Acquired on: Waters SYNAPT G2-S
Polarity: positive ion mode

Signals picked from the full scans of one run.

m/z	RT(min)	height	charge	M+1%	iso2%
479.266	6.05	1.4e3	-	-	-
200.176	6.05	1.3e3	-	-	-
570.245	6.05	1.2e3	-	-	-
574.336	6.05	9.3e2	-	-	-
233.078	6.05	8.3e2	-	-	-
290.206	6.05	7.6e2	-	-	-
623.346	6.13	6.7e3	-	-	-
648.294	6.13	3.2e3	-	-	-
231.086	6.13	2.9e3	-	-	-
127.123	6.13	2.2e3	-	-	-
129.055	6.13	1.7e3	-	-	-
116.071	6.13	1.3e3	-	-	-
261.130	6.13	1.2e3	-	-	-
412.282	6.13	1.2e3	-	-	-
445.291	6.13	8.5e2	-	-	-
256.964	6.13	8.4e2	-	-	-
155.118	6.13	7.7e2	-	-	-
627.325	6.13	6.9e2	-	-	-
103.956	6.13	5.2e2	-	-	-
664.267	6.19	7.1e3	1	36	-
152.057	6.19	6.8e3	-	-	-
508.301	6.19	5.2e3	-	-	-
584.235	6.19	4.4e3	-	-	-
528.270	6.19	4.2e3	-	-	-
244.154	6.19	3.7e3	-	-	-
568.260	6.19	3.5e3	-	-	-
106.050	6.19	3.5e3	-	-	-
311.236	6.19	3.4e3	-	-	-
630.217	6.19	3.1e3	-	-	-
564.268	6.19	3.0e3	-	-	-
465.238	6.19	2.7e3	-	-	-
363.287	6.19	2.1e3	-	-	-
497.233	6.19	9.7e2	-	-	-
185.045	6.19	9.0e2	-	-	-
145.102	6.19	5.9e2	-	-	-
585.282	6.27	6.4e3	1	34	-
269.226	6.27	5.5e3	-	-	-
544.264	6.27	4.3e3	-	-	-
681.239	6.27	3.6e3	1	21	-
421.270	6.27	2.9e3	-	-	-
